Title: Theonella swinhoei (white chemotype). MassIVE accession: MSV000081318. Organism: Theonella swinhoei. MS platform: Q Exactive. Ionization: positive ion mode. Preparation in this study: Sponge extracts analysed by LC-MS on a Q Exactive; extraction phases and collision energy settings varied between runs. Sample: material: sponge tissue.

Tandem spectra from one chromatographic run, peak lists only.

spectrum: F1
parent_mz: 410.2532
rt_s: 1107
mz: [69.0706, 89.0601, 101.0599, 105.0337, 111.0444, 123.0441, 129.0546, 147.0652, 185.1171, 191.1064, 192.1098, 203.1278, 271.1900]
intensity: [47, 16, 34, 77, 48, 18, 133, 55, 72, 1000, 119, 20, 74]

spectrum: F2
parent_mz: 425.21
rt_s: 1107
mz: [60.9873, 71.0860, 85.1018, 89.0602, 95.0164, 95.0855, 96.9954, 116.0814, 121.9560, 133.0858, 135.1008, 137.0624, 151.0967, 177.1299, 239.1490, 281.1361, 295.2448, 296.2487, 296.8748, 309.1287, 313.2562, 351.3064, 365.1927, 366.1969, 425.2140]
intensity: [7, 11, 12, 59, 21, 10, 46, 10, 9, 58, 8, 38, 9, 37, 90, 48, 83, 11, 10, 11, 90, 14, 303, 55, 1000]

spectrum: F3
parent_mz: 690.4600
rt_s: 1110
mz: [97.1017, 109.1011, 111.1172, 121.1015, 123.1171, 135.1169, 219.2101, 237.2208, 239.2366, 259.1688, 260.1729, 280.2629, 549.4871, 550.4904]
intensity: [16, 27, 12, 18, 17, 17, 14, 35, 39, 162, 28, 17, 1000, 396]

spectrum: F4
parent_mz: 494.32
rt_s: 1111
mz: [92.1065, 108.0420, 123.1171, 133.0874, 181.0831, 184.0735, 237.1094, 306.8415, 339.2893, 353.3044, 354.3086, 369.0288]
intensity: [87, 49, 50, 48, 178, 195, 96, 50, 232, 1000, 199, 47]

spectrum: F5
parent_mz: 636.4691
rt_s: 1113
mz: [73.0291, 92.0998, 143.1531, 309.2782, 310.2818, 363.2633, 546.2731]
intensity: [193, 81, 39, 1000, 92, 45, 42]

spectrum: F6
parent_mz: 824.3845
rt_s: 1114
mz: [69.0708, 92.0988, 149.0235, 166.9808, 235.0953, 253.1067, 321.1693, 322.1718, 381.0060, 392.6551, 425.8309, 469.1912, 756.5907]
intensity: [51, 100, 81, 53, 86, 69, 1000, 111, 63, 64, 62, 69, 67]

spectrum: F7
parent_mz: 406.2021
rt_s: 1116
mz: [92.0991, 119.0607, 195.0914, 212.1179, 213.1209, 313.1457, 314.1461, 406.2021]
intensity: [15, 18, 35, 1000, 121, 81, 12, 271]

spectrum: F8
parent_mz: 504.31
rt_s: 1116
mz: [77.9753, 92.1062, 120.9663, 191.1063, 192.1102, 195.8946, 223.2419, 244.8207, 327.2887, 364.1795, 369.2614, 380.3128, 408.3140, 429.2384, 447.2476, 448.2503, 504.3102]
intensity: [33, 70, 52, 79, 72, 40, 40, 36, 62, 49, 40, 44, 44, 150, 1000, 169, 46]

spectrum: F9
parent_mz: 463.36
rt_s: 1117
mz: [74.0973, 89.0601, 133.0860, 177.1121, 463.3569]
intensity: [45, 281, 296, 101, 1000]

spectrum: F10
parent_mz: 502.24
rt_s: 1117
mz: [105.0339, 107.9675, 108.8434, 129.0910, 142.9912, 147.1005, 165.0907, 191.1064, 192.1101, 235.0958, 286.3234, 363.1789, 364.1822, 425.1930]
intensity: [92, 24, 21, 252, 21, 24, 21, 1000, 117, 34, 25, 272, 89, 48]

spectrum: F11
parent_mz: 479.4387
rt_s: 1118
mz: [66.9120, 69.0456, 117.9543, 146.0876, 146.9740, 171.0272, 225.1408, 227.1582, 325.2750, 332.2448, 346.0218, 421.3628, 423.3763, 424.3790, 461.4279, 462.4295, 479.4352]
intensity: [58, 138, 68, 67, 68, 60, 129, 143, 129, 70, 66, 120, 908, 249, 903, 524, 1000]

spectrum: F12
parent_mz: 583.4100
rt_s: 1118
mz: [89.0605, 90.9046, 92.1063, 107.0865, 119.0854, 121.1015, 133.0859, 133.1013, 135.1171, 334.8446]
intensity: [832, 369, 1000, 534, 370, 693, 919, 547, 809, 486]

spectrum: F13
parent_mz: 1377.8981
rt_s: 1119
mz: [239.1461, 315.9271, 475.2104, 477.1902, 520.7388, 691.4375, 709.3395, 709.4496, 710.4583, 1189.7786, 1213.9288, 1377.8999]
intensity: [29, 27, 28, 28, 28, 122, 34, 214, 43, 34, 32, 1000]

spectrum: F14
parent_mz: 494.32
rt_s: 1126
mz: [81.0705, 87.1156, 92.0997, 181.0831, 184.0730, 325.2747, 339.2878, 353.3044, 354.3041, 484.4298]
intensity: [92, 79, 181, 174, 128, 151, 163, 1000, 141, 115]

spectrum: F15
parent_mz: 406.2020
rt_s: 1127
mz: [94.0656, 119.0607, 195.0916, 212.1180, 213.1212, 313.1441, 406.2027]
intensity: [16, 12, 40, 1000, 150, 75, 217]

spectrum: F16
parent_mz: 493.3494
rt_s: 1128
mz: [58.0660, 76.9672, 181.0832, 190.8835, 236.0675, 237.1099, 241.0265, 339.2923, 353.3035, 493.3501]
intensity: [38, 28, 136, 34, 32, 52, 44, 44, 284, 1000]

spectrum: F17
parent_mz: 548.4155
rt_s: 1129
mz: [61.9164, 73.0291, 74.0323, 92.1063, 257.8993, 309.2783, 310.2822, 340.2012]
intensity: [37, 58, 33, 147, 40, 1000, 177, 52]

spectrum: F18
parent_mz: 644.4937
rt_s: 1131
mz: [54.9799, 89.0602, 107.0460, 133.0857, 134.0891, 177.1116, 310.8445, 319.2258, 347.2155, 465.9549, 467.1301]
intensity: [62, 948, 62, 1000, 64, 114, 67, 82, 73, 77, 63]

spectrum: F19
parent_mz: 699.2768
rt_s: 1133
mz: [69.0705, 92.1000, 105.0338, 191.1064, 192.1101, 253.1074, 321.1705, 646.8500, 699.2767]
intensity: [19, 35, 19, 154, 12, 13, 35, 9, 1000]

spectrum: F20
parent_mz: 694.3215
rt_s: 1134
mz: [69.0705, 92.1064, 105.0337, 123.0443, 149.0233, 167.0336, 191.1065, 192.1101, 217.0852, 235.0954, 253.1066, 321.1690, 322.1728, 469.1852, 470.1902]
intensity: [72, 28, 83, 11, 37, 55, 1000, 96, 11, 76, 52, 879, 156, 58, 10]

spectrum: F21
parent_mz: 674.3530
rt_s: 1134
mz: [69.0707, 101.0601, 105.0337, 111.0447, 123.0442, 129.0547, 147.0648, 149.0233, 179.1066, 191.1064, 192.1086, 197.1165, 215.1277, 235.0961, 236.0998, 253.1072, 301.2007, 303.1587, 321.1691, 322.1711, 357.1326, 358.1322, 425.1952, 426.1971, 449.2162, 450.2201, 535.2922, 639.3157]
intensity: [98, 19, 162, 22, 26, 65, 77, 28, 20, 1000, 104, 18, 79, 361, 26, 41, 27, 20, 217, 18, 107, 21, 668, 174, 253, 78, 58, 25]

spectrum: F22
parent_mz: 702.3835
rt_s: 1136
mz: [161.9940, 180.8250, 191.1068, 279.9310, 375.8916, 455.9700, 545.3927]
intensity: [435, 472, 1000, 433, 451, 434, 464]

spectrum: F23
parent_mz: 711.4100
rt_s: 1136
mz: [106.9094, 120.9662, 164.0080, 255.9974, 310.1980, 549.4882, 571.4708, 669.4480, 704.4834, 711.4069]
intensity: [11, 89, 247, 13, 13, 129, 239, 100, 13, 1000]

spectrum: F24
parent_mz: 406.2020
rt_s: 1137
mz: [94.0656, 119.0605, 195.0907, 212.1179, 213.1216, 313.1442, 314.1482, 406.2018]
intensity: [23, 24, 42, 1000, 139, 75, 22, 227]

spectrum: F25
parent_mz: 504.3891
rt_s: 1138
mz: [54.9859, 73.0291, 107.9673, 120.9661, 149.8802, 149.9345, 214.1016, 309.2784, 310.2811, 327.2881, 429.2357, 447.2461]
intensity: [31, 68, 46, 70, 38, 38, 46, 1000, 232, 74, 60, 298]

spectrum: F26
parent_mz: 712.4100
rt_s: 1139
mz: [99.9097, 111.9608, 120.9663, 164.0080, 322.0606, 378.7179, 549.4873, 550.4912, 571.4686, 572.4695, 596.9090, 669.4413, 670.4484]
intensity: [35, 38, 313, 1000, 38, 42, 450, 189, 716, 295, 44, 251, 213]

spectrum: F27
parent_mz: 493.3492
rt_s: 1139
mz: [58.0659, 89.0599, 181.0826, 184.0738, 313.2737, 318.8135, 339.2880, 353.3055, 493.3492]
intensity: [30, 36, 213, 50, 44, 32, 65, 199, 1000]

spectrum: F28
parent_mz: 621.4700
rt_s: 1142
mz: [89.0604, 133.0865, 205.1061, 309.3644, 621.4697]
intensity: [117, 183, 46, 50, 1000]

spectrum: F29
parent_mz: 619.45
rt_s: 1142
mz: [89.0601, 92.0995, 101.9914, 133.0857, 205.1070, 619.4519]
intensity: [72, 93, 40, 176, 64, 1000]

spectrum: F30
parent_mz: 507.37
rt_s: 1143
mz: [85.0289, 96.9956, 104.1074, 184.0733, 348.8230, 447.4172, 489.4585, 507.3660]
intensity: [47, 147, 161, 1000, 29, 36, 48, 562]

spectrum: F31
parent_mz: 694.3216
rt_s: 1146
mz: [55.0738, 69.0705, 105.0338, 149.0232, 150.0265, 191.1063, 199.7662, 217.0829, 235.0954, 321.1690, 336.9162, 357.1327, 359.8664, 425.1954, 426.1993]
intensity: [17, 64, 27, 699, 41, 158, 18, 20, 292, 74, 19, 130, 19, 1000, 220]

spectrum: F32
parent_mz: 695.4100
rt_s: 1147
mz: [105.0340, 149.0232, 150.0266, 165.1769, 167.0340, 178.8618, 191.1066, 192.1103, 225.1694, 235.0960, 236.0993, 303.1599, 321.1706, 357.1323, 358.1387, 425.1953, 426.1985, 427.2030, 659.2840, 695.4119]
intensity: [13, 377, 33, 6, 8, 8, 34, 9, 8, 116, 11, 9, 16, 37, 8, 462, 210, 33, 27, 1000]

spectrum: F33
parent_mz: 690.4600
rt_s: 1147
mz: [97.1015, 109.1011, 123.1168, 133.0859, 137.1323, 221.1168, 237.2209, 239.2362, 267.1212, 280.2645, 313.2736, 323.1838, 367.1368, 395.2423, 543.2142, 543.2946, 544.2963, 549.4872, 550.4904, 561.3037, 599.3586, 600.3608, 655.4175]
intensity: [15, 29, 14, 13, 12, 83, 34, 27, 44, 20, 13, 27, 31, 73, 12, 254, 97, 1000, 405, 12, 135, 53, 29]

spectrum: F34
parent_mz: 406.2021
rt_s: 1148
mz: [89.0602, 94.0654, 119.0602, 195.0917, 212.1180, 213.1212, 313.1427, 314.1468, 406.2018]
intensity: [10, 12, 12, 41, 1000, 120, 78, 14, 252]

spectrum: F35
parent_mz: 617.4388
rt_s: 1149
mz: [100.1299, 101.0834, 111.9649, 112.1499, 183.9041, 237.0763, 291.1924, 305.1732, 306.1740, 617.4390]
intensity: [40, 44, 48, 47, 50, 55, 76, 100, 59, 1000]

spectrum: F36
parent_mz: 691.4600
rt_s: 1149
mz: [101.9851, 109.1012, 123.1169, 144.8504, 190.8069, 194.1744, 221.1163, 222.1205, 237.2212, 239.2366, 267.1218, 268.1260, 277.1807, 323.1863, 367.1346, 370.2301, 395.2406, 543.2949, 544.2961, 545.2986, 549.4873, 550.4915, 551.4940, 599.3569, 600.3625, 655.4161]
intensity: [11, 19, 23, 12, 11, 12, 101, 15, 44, 51, 72, 12, 16, 41, 18, 11, 75, 240, 116, 22, 1000, 548, 129, 143, 83, 17]

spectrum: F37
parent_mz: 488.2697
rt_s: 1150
mz: [73.0290, 89.0601, 133.0859, 177.1125, 201.1485, 205.1078]
intensity: [1000, 394, 398, 48, 47, 76]

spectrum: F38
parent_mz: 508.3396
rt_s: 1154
mz: [85.0289, 96.9956, 97.1011, 184.0733, 185.0761]
intensity: [105, 57, 45, 1000, 55]

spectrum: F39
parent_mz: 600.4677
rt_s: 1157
mz: [57.0708, 69.0455, 71.0864, 73.0655, 74.0970, 85.1019, 87.0447, 89.0602, 92.0989, 133.0859, 158.9104, 169.1951, 177.1121, 213.2231, 283.8189, 297.9795, 506.1586, 545.0640]
intensity: [115, 46, 138, 31, 1000, 141, 26, 857, 52, 559, 25, 29, 217, 33, 39, 30, 36, 27]

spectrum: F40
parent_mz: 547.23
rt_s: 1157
mz: [105.0339, 112.1207, 123.0441, 184.0743, 191.1063, 192.1098, 193.1121, 241.0753, 306.2830, 362.9517, 406.2324, 407.2314]
intensity: [122, 13, 19, 28, 1000, 565, 203, 11, 13, 14, 23, 55]

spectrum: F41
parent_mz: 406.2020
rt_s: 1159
mz: [92.0991, 94.0658, 119.0609, 149.0230, 195.0921, 212.1179, 213.1212, 313.1442, 314.1475, 406.2021]
intensity: [14, 14, 27, 73, 38, 1000, 135, 82, 13, 250]

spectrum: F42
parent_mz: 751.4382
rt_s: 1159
mz: [73.0201, 73.0290, 77.9783, 101.0260, 308.3293, 501.1728, 714.8186, 751.4371]
intensity: [21, 144, 20, 23, 27, 26, 28, 1000]

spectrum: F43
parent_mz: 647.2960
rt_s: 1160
mz: [59.0613, 60.9043, 64.0905, 92.1064, 101.0712, 106.0882, 192.0982, 220.0538, 271.9385, 279.0856, 393.8961]
intensity: [237, 52, 56, 120, 1000, 74, 71, 72, 65, 62, 66]

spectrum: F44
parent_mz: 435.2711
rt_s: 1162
mz: [74.0031, 92.1062, 218.1167, 236.8499, 435.2669]
intensity: [52, 129, 76, 70, 1000]

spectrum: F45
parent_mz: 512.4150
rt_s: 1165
mz: [57.0706, 71.0862, 73.0655, 80.9478, 85.1016, 87.0443, 89.0602, 90.0636, 93.9207, 97.1016, 99.1173, 107.0708, 111.1169, 113.1330, 117.0914, 127.1481, 133.0859, 134.0891, 135.1012, 157.8472, 169.1953, 177.1120, 195.0079, 229.1832, 239.1491, 257.2469, 327.2005, 495.3910]
intensity: [143, 170, 49, 12, 145, 27, 1000, 19, 13, 28, 44, 16, 16, 14, 46, 12, 632, 45, 15, 14, 30, 185, 13, 12, 20, 45, 82, 17]

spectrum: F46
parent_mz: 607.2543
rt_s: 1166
mz: [52.0735, 83.9776, 89.0600, 139.9371, 164.0703, 467.3748, 474.2007, 494.2698, 547.2331, 548.6962, 607.2552]
intensity: [40, 43, 46, 47, 50, 105, 57, 46, 243, 56, 1000]

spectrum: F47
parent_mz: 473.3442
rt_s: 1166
mz: [73.0290, 82.0868, 107.9669, 142.1208, 337.0844, 473.3440]
intensity: [109, 22, 31, 22, 27, 1000]

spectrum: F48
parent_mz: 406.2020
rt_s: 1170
mz: [89.0601, 94.0656, 119.0604, 195.0916, 212.1180, 213.1214, 313.1445, 314.1494, 406.2024]
intensity: [32, 28, 14, 31, 1000, 142, 98, 13, 250]

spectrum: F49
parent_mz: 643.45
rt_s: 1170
mz: [89.0049, 92.0999, 133.0862, 319.2225, 643.4543]
intensity: [29, 76, 114, 62, 1000]

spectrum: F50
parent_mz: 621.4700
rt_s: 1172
mz: [89.0604, 89.0651, 91.1266, 133.0862, 186.2389, 204.0353, 212.2609, 621.4705]
intensity: [170, 75, 64, 227, 59, 62, 59, 1000]

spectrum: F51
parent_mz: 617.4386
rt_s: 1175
mz: [291.1940, 307.1884, 439.4425, 443.3392, 521.1558, 617.4363]
intensity: [153, 104, 74, 84, 88, 1000]
